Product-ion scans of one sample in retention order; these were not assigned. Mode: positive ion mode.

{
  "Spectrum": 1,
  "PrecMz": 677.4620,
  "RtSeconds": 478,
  "mz": [105.031, 124.999, 337.103, 338.106, 365.135, 366.137, 430.372, 633.419, 674.478, 677.455],
  "relInt": [7, 4, 64, 11, 100, 27, 5, 6, 5, 21]
}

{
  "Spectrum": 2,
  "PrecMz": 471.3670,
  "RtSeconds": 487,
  "mz": [117.089, 145.105, 270.925, 288.107, 410.351, 426.340, 427.350, 468.477, 469.347, 471.364],
  "relInt": [7, 6, 6, 6, 6, 6, 7, 7, 6, 100]
}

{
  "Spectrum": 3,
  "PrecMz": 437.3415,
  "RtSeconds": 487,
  "mz": [107.083, 121.100, 123.113, 133.100, 161.135, 173.133, 419.375, 420.373, 421.365, 437.340],
  "relInt": [4, 5, 4, 4, 4, 5, 13, 4, 4, 100]
}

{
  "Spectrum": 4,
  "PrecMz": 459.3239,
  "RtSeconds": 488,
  "mz": [95.044, 109.067, 117.069, 183.117, 203.179, 316.005, 427.352, 439.346, 457.310, 459.321],
  "relInt": [7, 8, 7, 7, 7, 7, 18, 11, 10, 100]
}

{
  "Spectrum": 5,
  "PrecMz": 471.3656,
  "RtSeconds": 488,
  "mz": [105.068, 144.069, 157.097, 182.147, 194.117, 330.293, 349.256, 367.165, 451.379, 471.362],
  "relInt": [8, 11, 7, 8, 9, 7, 7, 7, 11, 100]
}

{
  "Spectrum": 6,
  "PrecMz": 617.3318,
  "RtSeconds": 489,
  "mz": [145.105, 169.128, 177.092, 195.054, 222.001, 239.085, 497.378, 597.418, 615.415, 617.330],
  "relInt": [3, 3, 3, 3, 3, 8, 7, 4, 4, 100]
}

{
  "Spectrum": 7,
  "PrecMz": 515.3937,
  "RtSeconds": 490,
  "mz": [125.097, 148.991, 177.092, 177.132, 191.180, 201.143, 232.108, 341.250, 512.407, 515.391],
  "relInt": [7, 7, 10, 8, 11, 7, 7, 7, 11, 100]
}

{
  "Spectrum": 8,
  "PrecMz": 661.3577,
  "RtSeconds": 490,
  "mz": [142.937, 221.078, 239.088, 313.275, 467.375, 507.399, 541.408, 542.401, 616.448, 661.356],
  "relInt": [5, 7, 6, 9, 6, 6, 19, 13, 8, 100]
}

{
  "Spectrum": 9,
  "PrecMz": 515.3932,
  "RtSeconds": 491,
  "mz": [105.031, 134.106, 161.137, 177.090, 179.095, 341.300, 472.341, 495.426, 497.378, 515.390],
  "relInt": [4, 4, 4, 13, 5, 4, 4, 6, 6, 100]
}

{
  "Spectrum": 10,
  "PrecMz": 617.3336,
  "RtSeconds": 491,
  "mz": [142.937, 195.059, 497.378, 513.368, 514.372, 537.433, 538.471, 539.472, 572.419, 617.329],
  "relInt": [12, 8, 7, 6, 6, 12, 6, 8, 10, 100]
}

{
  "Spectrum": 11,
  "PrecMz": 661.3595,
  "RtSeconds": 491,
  "mz": [239.085, 265.100, 266.103, 337.105, 541.405, 542.412, 557.410, 581.401, 607.491, 661.356],
  "relInt": [5, 4, 3, 3, 13, 10, 3, 3, 2, 100]
}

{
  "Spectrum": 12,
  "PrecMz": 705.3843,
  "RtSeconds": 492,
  "mz": [142.932, 163.071, 239.082, 265.097, 365.134, 366.137, 585.431, 586.434, 605.451, 705.381],
  "relInt": [3, 4, 3, 4, 50, 10, 18, 8, 5, 100]
}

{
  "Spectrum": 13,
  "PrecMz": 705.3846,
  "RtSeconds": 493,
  "mz": [142.937, 163.075, 265.103, 365.134, 366.138, 367.133, 585.431, 586.434, 604.444, 705.382],
  "relInt": [2, 2, 2, 31, 6, 2, 16, 9, 2, 100]
}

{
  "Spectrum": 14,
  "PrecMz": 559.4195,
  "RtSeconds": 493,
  "mz": [227.127, 233.176, 281.024, 335.221, 381.283, 403.209, 508.851, 511.338, 511.835, 559.414],
  "relInt": [9, 9, 9, 9, 9, 12, 15, 22, 14, 100]
}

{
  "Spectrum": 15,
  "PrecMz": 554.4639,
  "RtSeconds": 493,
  "mz": [177.113, 299.296, 497.864, 506.873, 507.375, 508.855, 521.395, 537.432, 538.437, 554.458],
  "relInt": [12, 21, 25, 16, 13, 27, 14, 100, 23, 39]
}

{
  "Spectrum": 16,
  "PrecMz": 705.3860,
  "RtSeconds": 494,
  "mz": [239.085, 243.116, 265.101, 283.112, 365.133, 366.138, 585.432, 586.434, 604.447, 705.384],
  "relInt": [4, 1, 2, 1, 12, 3, 19, 4, 4, 100]
}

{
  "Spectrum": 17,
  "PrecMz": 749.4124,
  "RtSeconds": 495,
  "mz": [142.939, 365.131, 629.459, 630.463, 631.461, 647.470, 648.474, 649.475, 650.476, 749.409],
  "relInt": [3, 3, 32, 11, 3, 6, 9, 9, 2, 100]
}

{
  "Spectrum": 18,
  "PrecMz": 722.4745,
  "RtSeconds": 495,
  "mz": [343.327, 381.109, 625.487, 626.501, 627.518, 642.514, 643.518, 644.522, 647.469, 707.454],
  "relInt": [3, 5, 14, 6, 4, 100, 36, 8, 26, 3]
}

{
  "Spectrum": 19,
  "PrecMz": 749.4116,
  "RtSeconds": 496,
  "mz": [173.150, 239.083, 265.099, 309.128, 629.458, 630.460, 647.468, 648.469, 649.475, 749.409],
  "relInt": [2, 3, 2, 2, 29, 8, 4, 5, 4, 100]
}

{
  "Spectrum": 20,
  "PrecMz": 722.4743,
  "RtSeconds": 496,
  "mz": [141.116, 337.102, 625.487, 626.496, 626.524, 642.512, 643.515, 644.517, 647.470, 720.478],
  "relInt": [4, 3, 9, 3, 6, 100, 35, 6, 18, 5]
}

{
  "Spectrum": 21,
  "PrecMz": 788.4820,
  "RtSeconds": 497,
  "mz": [673.484, 686.533, 687.538, 688.555, 691.495, 692.499, 693.500],
  "relInt": [8, 2, 2, 4, 100, 30, 8]
}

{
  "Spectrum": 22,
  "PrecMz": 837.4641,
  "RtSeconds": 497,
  "mz": [629.464, 717.510, 718.517, 719.514, 735.523, 736.526, 737.521, 738.528, 749.411, 837.461],
  "relInt": [4, 32, 14, 3, 6, 10, 7, 4, 4, 100]
}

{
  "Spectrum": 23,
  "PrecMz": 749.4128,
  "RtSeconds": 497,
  "mz": [173.153, 239.083, 585.431, 629.459, 630.461, 631.471, 647.466, 648.474, 649.474, 749.409],
  "relInt": [2, 2, 1, 19, 7, 2, 3, 8, 5, 100]
}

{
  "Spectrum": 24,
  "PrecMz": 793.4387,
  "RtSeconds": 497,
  "mz": [309.127, 365.133, 673.484, 674.486, 675.487, 691.495, 692.496, 693.502, 791.564, 793.436],
  "relInt": [3, 2, 26, 14, 3, 3, 9, 6, 2, 100]
}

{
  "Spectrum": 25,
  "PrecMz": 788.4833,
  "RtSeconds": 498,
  "mz": [365.134, 447.316, 673.486, 686.542, 687.541, 691.495, 692.500, 693.500],
  "relInt": [3, 2, 11, 2, 3, 100, 40, 8]
}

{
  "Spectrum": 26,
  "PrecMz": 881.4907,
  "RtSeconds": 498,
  "mz": [749.408, 761.538, 762.539, 779.555, 780.553, 781.556, 782.569, 793.433, 801.605, 881.486],
  "relInt": [4, 20, 11, 8, 16, 9, 3, 4, 3, 100]
}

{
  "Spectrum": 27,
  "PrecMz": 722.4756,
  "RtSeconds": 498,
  "mz": [133.088, 337.104, 381.111, 625.485, 642.514, 642.598, 643.512, 644.521, 647.475, 719.477],
  "relInt": [6, 5, 5, 15, 100, 5, 33, 14, 21, 6]
}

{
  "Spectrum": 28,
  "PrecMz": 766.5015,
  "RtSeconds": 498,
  "mz": [337.105, 686.539, 687.543, 688.545, 689.538, 691.495, 763.481, 764.524, 764.587, 764.633],
  "relInt": [10, 100, 45, 12, 9, 28, 10, 10, 9, 10]
}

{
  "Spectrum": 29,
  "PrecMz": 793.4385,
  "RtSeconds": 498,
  "mz": [239.083, 629.459, 673.485, 674.490, 675.495, 691.489, 692.498, 693.500, 713.549, 793.434],
  "relInt": [2, 2, 17, 8, 2, 3, 7, 4, 1, 100]
}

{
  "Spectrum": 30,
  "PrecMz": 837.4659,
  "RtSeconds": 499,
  "mz": [673.486, 717.511, 718.511, 719.514, 735.526, 736.523, 737.527, 738.528, 749.420, 837.461],
  "relInt": [2, 18, 11, 2, 3, 11, 8, 3, 2, 100]
}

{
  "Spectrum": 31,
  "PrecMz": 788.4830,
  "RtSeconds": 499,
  "mz": [337.105, 365.130, 367.205, 673.482, 687.552, 691.495, 692.498, 693.500, 694.507, 786.621],
  "relInt": [4, 3, 2, 9, 6, 100, 39, 9, 4, 2]
}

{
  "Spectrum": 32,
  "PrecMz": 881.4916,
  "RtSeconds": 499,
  "mz": [439.359, 440.361, 761.538, 762.542, 779.549, 780.552, 781.558, 782.553, 793.428, 881.487],
  "relInt": [11, 5, 27, 7, 6, 15, 8, 5, 4, 100]
}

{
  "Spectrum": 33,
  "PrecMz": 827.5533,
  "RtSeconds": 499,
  "mz": [483.364, 730.564, 731.566, 732.574, 733.564, 735.459, 735.520, 736.528, 823.549, 825.973],
  "relInt": [5, 100, 45, 19, 6, 5, 58, 8, 8, 4]
}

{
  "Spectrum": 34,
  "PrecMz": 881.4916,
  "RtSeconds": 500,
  "mz": [283.114, 439.353, 440.362, 761.538, 762.540, 779.548, 780.549, 781.558, 793.419, 881.486],
  "relInt": [3, 5, 5, 17, 6, 3, 9, 14, 3, 100]
}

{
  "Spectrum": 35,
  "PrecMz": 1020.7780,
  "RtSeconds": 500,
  "mz": [115.114, 173.099, 173.158, 207.103, 231.194, 531.309, 881.488, 1003.742, 1017.666, 1020.773],
  "relInt": [9, 8, 10, 8, 10, 8, 10, 9, 8, 100]
}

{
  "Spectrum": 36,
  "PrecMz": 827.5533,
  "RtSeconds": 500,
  "mz": [191.967, 263.901, 730.564, 731.571, 732.569, 735.520, 736.527, 823.579, 824.580, 825.969],
  "relInt": [8, 9, 100, 48, 12, 79, 12, 8, 8, 15]
}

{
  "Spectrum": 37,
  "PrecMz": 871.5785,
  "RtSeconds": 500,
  "mz": [361.182, 757.548, 774.592, 775.593, 776.596, 777.604, 779.550, 780.550, 859.507, 868.574],
  "relInt": [8, 9, 100, 41, 11, 8, 75, 12, 8, 8]
}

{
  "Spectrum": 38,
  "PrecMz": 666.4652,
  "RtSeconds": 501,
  "mz": [125.099, 143.114, 148.046, 162.087, 223.175, 347.144, 365.126, 599.424, 663.473, 666.463],
  "relInt": [21, 20, 26, 20, 24, 20, 27, 40, 36, 100]
}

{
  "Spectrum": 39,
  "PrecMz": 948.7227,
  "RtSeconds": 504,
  "mz": [97.066, 153.100, 160.114, 214.150, 338.088, 394.806, 511.130, 659.454, 806.589, 948.715],
  "relInt": [10, 10, 9, 9, 9, 10, 10, 9, 9, 100]
}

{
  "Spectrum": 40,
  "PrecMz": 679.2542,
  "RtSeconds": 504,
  "mz": [133.099, 159.116, 163.073, 337.102, 338.106, 365.134, 366.139, 367.142, 367.321, 676.458],
  "relInt": [5, 5, 4, 40, 10, 100, 26, 11, 4, 5]
}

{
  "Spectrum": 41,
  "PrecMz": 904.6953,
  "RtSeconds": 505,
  "mz": [101.057, 133.097, 279.200, 443.198, 649.729, 764.582, 887.671, 888.668, 901.614, 904.693],
  "relInt": [8, 8, 8, 8, 8, 8, 20, 7, 12, 100]
}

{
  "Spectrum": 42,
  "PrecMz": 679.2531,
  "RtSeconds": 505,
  "mz": [119.085, 187.144, 337.104, 338.109, 365.134, 366.139, 367.143, 379.252, 380.247, 677.457],
  "relInt": [4, 4, 48, 21, 100, 29, 9, 5, 5, 6]
}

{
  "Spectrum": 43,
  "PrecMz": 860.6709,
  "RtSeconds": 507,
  "mz": [109.098, 133.085, 142.103, 219.051, 249.141, 365.131, 471.351, 519.366, 843.634, 860.664],
  "relInt": [11, 10, 7, 8, 7, 8, 7, 13, 13, 100]
}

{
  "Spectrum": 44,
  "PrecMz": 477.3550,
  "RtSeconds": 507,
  "mz": [112.073, 127.111, 139.071, 140.918, 153.093, 161.134, 177.084, 285.252, 362.222, 477.354],
  "relInt": [6, 6, 5, 6, 5, 6, 6, 5, 6, 100]
}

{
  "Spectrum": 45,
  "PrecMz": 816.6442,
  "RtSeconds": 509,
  "mz": [133.086, 365.142, 386.358, 429.236, 477.359, 478.356, 479.342, 799.621, 800.614, 816.640],
  "relInt": [15, 10, 10, 9, 21, 10, 13, 15, 11, 100]
}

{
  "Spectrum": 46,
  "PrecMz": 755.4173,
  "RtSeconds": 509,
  "mz": [173.154, 175.129, 238.043, 243.175, 269.711, 365.135, 366.137, 661.480, 751.058, 752.061],
  "relInt": [20, 12, 10, 14, 11, 100, 33, 11, 9, 11]
}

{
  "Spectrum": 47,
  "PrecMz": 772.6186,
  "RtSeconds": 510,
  "mz": [117.091, 163.111, 221.139, 293.215, 365.130, 411.366, 738.557, 755.580, 756.585, 772.612],
  "relInt": [4, 3, 3, 4, 4, 4, 3, 13, 6, 100]
}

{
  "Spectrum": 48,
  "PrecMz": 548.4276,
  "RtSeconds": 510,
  "mz": [115.114, 173.153, 277.217, 295.223, 384.453, 539.912, 540.413, 540.916, 542.387, 548.422],
  "relInt": [12, 24, 13, 18, 14, 95, 24, 12, 20, 100]
}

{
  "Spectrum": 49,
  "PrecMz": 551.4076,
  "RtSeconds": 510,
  "mz": [173.152, 277.215, 295.226, 539.912, 540.413, 540.911, 542.892, 548.926, 549.438, 551.404],
  "relInt": [32, 29, 26, 33, 47, 37, 28, 42, 23, 100]
}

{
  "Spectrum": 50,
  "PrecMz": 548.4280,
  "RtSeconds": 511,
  "mz": [115.111, 173.152, 277.216, 295.226, 539.913, 540.411, 540.917, 542.386, 542.890, 548.424],
  "relInt": [16, 17, 12, 27, 74, 34, 19, 28, 22, 100]
}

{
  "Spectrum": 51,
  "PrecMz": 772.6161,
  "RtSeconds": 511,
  "mz": [119.085, 177.105, 213.173, 223.140, 227.199, 365.137, 718.552, 755.586, 770.595, 772.614],
  "relInt": [11, 11, 12, 10, 14, 14, 12, 13, 11, 100]
}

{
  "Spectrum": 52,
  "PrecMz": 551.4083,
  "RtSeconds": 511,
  "mz": [173.151, 295.221, 539.912, 540.415, 540.923, 542.390, 548.421, 548.926, 549.426, 551.406],
  "relInt": [36, 46, 67, 45, 60, 44, 88, 51, 49, 100]
}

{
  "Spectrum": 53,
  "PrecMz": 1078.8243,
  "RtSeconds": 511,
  "mz": [115.109, 125.132, 135.114, 173.155, 355.192, 377.249, 421.113, 562.876, 579.448, 1078.818],
  "relInt": [9, 9, 8, 9, 9, 8, 8, 10, 8, 100]
}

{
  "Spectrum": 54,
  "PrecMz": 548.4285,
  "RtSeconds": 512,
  "mz": [117.089, 173.152, 269.714, 299.239, 539.909, 540.416, 540.913, 542.385, 542.893, 548.423],
  "relInt": [21, 15, 17, 13, 73, 36, 21, 51, 26, 100]
}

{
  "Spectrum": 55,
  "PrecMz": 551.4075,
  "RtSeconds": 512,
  "mz": [359.261, 539.909, 540.412, 541.410, 542.387, 542.884, 548.426, 548.925, 549.432, 551.401],
  "relInt": [18, 42, 37, 18, 26, 23, 38, 53, 17, 100]
}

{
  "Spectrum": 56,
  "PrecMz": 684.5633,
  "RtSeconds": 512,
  "mz": [265.165, 338.106, 365.137, 366.144, 367.137, 386.378, 415.255, 667.534, 668.532, 684.560],
  "relInt": [7, 7, 10, 7, 11, 7, 6, 41, 17, 100]
}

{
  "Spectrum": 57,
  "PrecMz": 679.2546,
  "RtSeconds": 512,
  "mz": [279.848, 283.259, 337.101, 337.156, 338.106, 365.135, 366.137, 367.143, 676.432, 677.455],
  "relInt": [4, 5, 76, 4, 11, 100, 28, 7, 5, 8]
}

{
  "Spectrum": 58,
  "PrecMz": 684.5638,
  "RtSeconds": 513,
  "mz": [133.084, 177.111, 253.282, 339.108, 341.339, 367.138, 667.536, 668.543, 669.533, 684.561],
  "relInt": [10, 4, 4, 4, 6, 3, 22, 9, 4, 100]
}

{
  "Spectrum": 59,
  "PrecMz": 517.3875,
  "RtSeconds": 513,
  "mz": [105.032, 109.067, 145.097, 175.137, 177.088, 178.094, 261.143, 430.924, 515.362, 517.386],
  "relInt": [11, 8, 13, 8, 20, 8, 15, 8, 9, 100]
}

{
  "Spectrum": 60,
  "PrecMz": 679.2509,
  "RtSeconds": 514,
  "mz": [215.176, 267.149, 337.103, 338.106, 365.134, 365.267, 366.136, 367.135, 677.443, 677.496],
  "relInt": [3, 3, 64, 5, 100, 3, 18, 3, 3, 4]
}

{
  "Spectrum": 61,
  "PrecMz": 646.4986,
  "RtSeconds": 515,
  "mz": [269.721, 301.729, 307.151, 313.271, 337.100, 365.134, 369.256, 385.366, 643.591, 646.493],
  "relInt": [18, 18, 25, 25, 65, 24, 20, 20, 19, 100]
}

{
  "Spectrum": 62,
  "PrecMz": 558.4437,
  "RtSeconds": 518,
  "mz": [111.075, 177.124, 191.117, 251.248, 383.238, 430.396, 493.362, 523.420, 556.443, 558.440],
  "relInt": [14, 16, 15, 13, 13, 15, 14, 17, 14, 100]
}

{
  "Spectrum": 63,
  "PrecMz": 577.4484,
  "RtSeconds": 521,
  "mz": [115.111, 173.153, 233.172, 337.102, 568.929, 569.433, 569.931, 571.409, 571.914, 577.444],
  "relInt": [16, 34, 13, 16, 74, 38, 13, 18, 15, 100]
}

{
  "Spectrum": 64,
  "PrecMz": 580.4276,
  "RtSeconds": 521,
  "mz": [173.150, 568.936, 569.435, 569.932, 571.410, 571.914, 577.447, 577.948, 578.446, 580.424],
  "relInt": [20, 30, 29, 24, 23, 23, 45, 64, 44, 100]
}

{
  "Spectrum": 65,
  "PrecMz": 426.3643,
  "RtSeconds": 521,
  "mz": [123.117, 135.079, 164.113, 180.004, 200.165, 203.184, 423.196, 424.373, 424.408, 426.361],
  "relInt": [13, 28, 13, 13, 15, 14, 16, 20, 15, 100]
}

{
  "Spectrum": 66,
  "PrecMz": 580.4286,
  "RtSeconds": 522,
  "mz": [173.153, 298.738, 568.930, 569.436, 571.411, 571.911, 577.444, 577.948, 578.452, 580.425],
  "relInt": [20, 17, 19, 48, 22, 18, 68, 61, 37, 100]
}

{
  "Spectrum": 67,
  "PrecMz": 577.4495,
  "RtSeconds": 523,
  "mz": [115.110, 173.152, 269.717, 298.738, 568.933, 569.435, 569.937, 571.408, 571.909, 577.445],
  "relInt": [9, 13, 11, 8, 23, 24, 8, 12, 12, 100]
}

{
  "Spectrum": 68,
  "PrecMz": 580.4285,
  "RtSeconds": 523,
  "mz": [173.153, 568.932, 569.432, 569.937, 571.410, 571.905, 577.445, 577.948, 578.447, 580.425],
  "relInt": [28, 23, 15, 14, 16, 14, 36, 34, 35, 100]
}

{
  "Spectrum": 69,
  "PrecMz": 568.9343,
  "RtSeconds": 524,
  "mz": [115.111, 117.089, 173.152, 175.135, 231.194, 233.174, 269.716, 298.741, 301.215, 568.930],
  "relInt": [36, 20, 55, 25, 23, 30, 28, 28, 24, 100]
}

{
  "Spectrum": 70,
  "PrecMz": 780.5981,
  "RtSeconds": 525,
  "mz": [117.087, 173.155, 174.156, 177.129, 365.131, 777.507, 777.558, 777.618, 778.536, 780.588],
  "relInt": [45, 33, 16, 14, 24, 16, 14, 16, 19, 100]
}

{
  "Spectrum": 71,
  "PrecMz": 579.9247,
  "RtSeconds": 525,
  "mz": [173.151, 175.131, 231.193, 568.932, 569.433, 569.939, 571.410, 577.444, 577.947, 579.921],
  "relInt": [11, 8, 10, 21, 16, 8, 20, 30, 34, 100]
}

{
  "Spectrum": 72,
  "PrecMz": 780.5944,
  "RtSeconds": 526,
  "mz": [115.110, 117.093, 189.056, 283.264, 297.170, 302.204, 365.135, 366.136, 494.683, 780.593],
  "relInt": [13, 25, 9, 10, 8, 11, 40, 17, 10, 100]
}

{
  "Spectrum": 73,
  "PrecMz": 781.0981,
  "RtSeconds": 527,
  "mz": [173.152, 175.129, 337.103, 338.114, 365.133, 772.076, 772.576, 777.518, 778.598, 781.092],
  "relInt": [28, 33, 24, 22, 54, 20, 26, 21, 22, 100]
}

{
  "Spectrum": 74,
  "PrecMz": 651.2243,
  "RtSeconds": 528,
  "mz": [199.003, 223.208, 291.213, 337.104, 338.110, 339.114, 411.364, 429.370, 617.448, 649.465],
  "relInt": [5, 4, 4, 100, 18, 5, 10, 6, 7, 16]
}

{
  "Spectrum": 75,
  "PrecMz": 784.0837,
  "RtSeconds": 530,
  "mz": [115.075, 115.111, 117.090, 173.153, 365.136, 780.594, 781.092, 781.589, 782.094, 784.075],
  "relInt": [12, 12, 18, 21, 34, 71, 100, 62, 39, 59]
}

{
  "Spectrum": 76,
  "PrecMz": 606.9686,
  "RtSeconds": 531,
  "mz": [115.111, 117.089, 173.153, 265.144, 365.129, 423.362, 597.958, 600.445, 605.429, 606.968],
  "relInt": [30, 47, 34, 32, 37, 39, 50, 32, 54, 100]
}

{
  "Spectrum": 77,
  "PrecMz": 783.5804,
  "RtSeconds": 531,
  "mz": [117.091, 173.151, 231.196, 365.134, 366.137, 780.592, 781.093, 781.448, 781.598, 783.573],
  "relInt": [26, 26, 16, 22, 13, 69, 100, 13, 61, 82]
}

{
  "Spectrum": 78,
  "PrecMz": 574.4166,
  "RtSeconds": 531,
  "mz": [121.100, 140.109, 173.112, 225.230, 261.110, 261.161, 317.171, 337.108, 365.136, 574.412],
  "relInt": [28, 28, 29, 35, 30, 33, 79, 39, 60, 100]
}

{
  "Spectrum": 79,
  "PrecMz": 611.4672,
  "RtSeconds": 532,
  "mz": [173.153, 214.155, 231.195, 243.171, 295.224, 423.361, 424.365, 425.365, 608.941, 609.432],
  "relInt": [7, 7, 10, 13, 10, 100, 35, 6, 6, 9]
}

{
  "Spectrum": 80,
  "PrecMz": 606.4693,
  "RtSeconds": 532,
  "mz": [117.091, 173.154, 365.134, 423.365, 597.954, 598.455, 598.957, 600.433, 600.930, 606.466],
  "relInt": [9, 8, 23, 13, 17, 21, 14, 9, 9, 100]
}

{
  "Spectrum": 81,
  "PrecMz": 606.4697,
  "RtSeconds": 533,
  "mz": [115.110, 117.089, 173.153, 231.195, 365.133, 597.953, 598.453, 598.956, 600.430, 606.467],
  "relInt": [6, 6, 12, 6, 6, 23, 18, 7, 11, 100]
}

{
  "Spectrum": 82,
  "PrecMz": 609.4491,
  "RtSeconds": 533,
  "mz": [115.110, 173.151, 423.361, 597.955, 598.452, 600.427, 606.468, 606.968, 607.469, 609.445],
  "relInt": [14, 25, 56, 24, 18, 17, 74, 90, 53, 100]
}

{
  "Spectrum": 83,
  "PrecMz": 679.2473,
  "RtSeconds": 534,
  "mz": [327.076, 337.103, 338.104, 365.134, 366.137, 383.138, 439.205, 495.263, 663.451, 664.452],
  "relInt": [6, 61, 9, 100, 26, 7, 6, 4, 25, 6]
}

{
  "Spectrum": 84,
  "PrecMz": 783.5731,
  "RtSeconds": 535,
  "mz": [115.111, 117.088, 173.155, 311.217, 365.136, 773.075, 780.590, 781.093, 781.594, 783.573],
  "relInt": [10, 17, 25, 10, 18, 8, 94, 100, 75, 83]
}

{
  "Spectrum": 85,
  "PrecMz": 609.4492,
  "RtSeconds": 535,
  "mz": [115.110, 173.152, 231.194, 597.955, 598.457, 600.432, 606.467, 606.968, 607.470, 609.447],
  "relInt": [9, 15, 10, 25, 16, 10, 57, 72, 26, 100]
}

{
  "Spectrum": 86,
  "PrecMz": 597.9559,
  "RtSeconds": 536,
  "mz": [115.112, 117.089, 173.152, 231.191, 269.717, 295.189, 298.739, 317.169, 327.761, 597.955],
  "relInt": [78, 44, 100, 51, 50, 38, 45, 46, 37, 94]
}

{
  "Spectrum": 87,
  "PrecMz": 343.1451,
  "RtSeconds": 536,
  "mz": [91.054, 105.032, 106.029, 107.967, 163.073, 164.078, 165.077, 181.946, 289.208, 310.200],
  "relInt": [10, 57, 7, 7, 100, 21, 7, 8, 7, 7]
}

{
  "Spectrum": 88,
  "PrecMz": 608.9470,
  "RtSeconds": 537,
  "mz": [115.110, 117.089, 173.151, 597.953, 598.453, 598.953, 600.429, 606.468, 606.969, 608.944],
  "relInt": [10, 10, 12, 24, 18, 10, 8, 73, 62, 100]
}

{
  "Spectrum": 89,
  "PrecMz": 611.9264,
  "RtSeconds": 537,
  "mz": [116.080, 173.153, 185.135, 272.200, 600.437, 601.435, 608.944, 609.446, 609.949, 611.921],
  "relInt": [10, 9, 7, 8, 8, 6, 100, 91, 40, 58]
}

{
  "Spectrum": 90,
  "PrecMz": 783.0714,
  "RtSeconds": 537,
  "mz": [115.110, 173.150, 231.195, 233.169, 337.102, 365.135, 780.591, 781.096, 781.528, 783.071],
  "relInt": [16, 18, 7, 10, 9, 16, 94, 94, 8, 100]
}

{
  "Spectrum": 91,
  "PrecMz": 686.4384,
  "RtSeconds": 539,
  "mz": [173.151, 241.201, 252.056, 255.216, 323.292, 359.235, 384.138, 558.654, 684.470, 686.439],
  "relInt": [46, 27, 25, 27, 26, 26, 30, 27, 28, 100]
}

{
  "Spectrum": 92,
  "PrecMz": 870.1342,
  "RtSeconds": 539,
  "mz": [115.110, 117.090, 173.152, 175.133, 231.194, 291.213, 371.222, 867.653, 868.156, 870.134],
  "relInt": [24, 19, 16, 16, 14, 15, 12, 100, 81, 66]
}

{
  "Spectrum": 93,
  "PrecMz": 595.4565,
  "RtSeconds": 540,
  "mz": [141.112, 174.155, 183.099, 243.175, 295.188, 313.191, 593.439, 593.479, 593.924, 595.449],
  "relInt": [17, 17, 14, 16, 15, 15, 21, 23, 20, 100]
}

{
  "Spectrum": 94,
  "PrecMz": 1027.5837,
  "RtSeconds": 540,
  "mz": [112.050, 243.099, 365.134, 366.137, 367.132, 497.269, 664.456, 685.432, 686.431, 1023.653],
  "relInt": [7, 8, 100, 27, 7, 7, 8, 15, 7, 8]
}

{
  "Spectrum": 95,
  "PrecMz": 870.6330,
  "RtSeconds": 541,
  "mz": [173.154, 233.171, 365.138, 573.426, 835.609, 867.584, 867.653, 868.160, 868.663, 870.632],
  "relInt": [19, 15, 13, 15, 12, 11, 72, 100, 86, 76]
}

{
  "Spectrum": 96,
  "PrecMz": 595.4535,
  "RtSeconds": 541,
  "mz": [173.151, 183.101, 231.196, 233.176, 409.349, 592.472, 593.396, 593.437, 593.921, 595.453],
  "relInt": [33, 16, 16, 15, 15, 21, 19, 15, 32, 100]
}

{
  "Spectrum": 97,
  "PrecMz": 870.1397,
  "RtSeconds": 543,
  "mz": [115.110, 117.090, 173.152, 175.129, 231.191, 308.218, 736.527, 867.656, 868.156, 870.132],
  "relInt": [16, 15, 16, 13, 14, 12, 13, 94, 91, 100]
}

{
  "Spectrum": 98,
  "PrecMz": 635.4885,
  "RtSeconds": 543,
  "mz": [115.109, 173.152, 175.131, 211.092, 617.450, 626.974, 627.478, 633.422, 633.473, 635.485],
  "relInt": [14, 13, 9, 16, 9, 31, 21, 11, 10, 100]
}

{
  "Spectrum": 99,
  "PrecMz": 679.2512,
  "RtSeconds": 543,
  "mz": [337.104, 338.105, 365.134, 366.138, 367.135, 368.149, 383.139, 439.200, 663.452, 664.452],
  "relInt": [45, 10, 100, 23, 4, 3, 8, 4, 8, 5]
}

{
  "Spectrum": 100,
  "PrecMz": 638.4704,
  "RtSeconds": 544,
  "mz": [115.110, 173.150, 365.138, 627.472, 629.453, 630.460, 635.484, 635.991, 636.487, 638.465],
  "relInt": [16, 30, 17, 22, 23, 14, 69, 86, 26, 100]
}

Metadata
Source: Homo sapiens
Instrument: maXis
Study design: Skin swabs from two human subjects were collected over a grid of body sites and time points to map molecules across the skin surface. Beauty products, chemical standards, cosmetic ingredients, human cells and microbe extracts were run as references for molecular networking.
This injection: material: skin swab
Title: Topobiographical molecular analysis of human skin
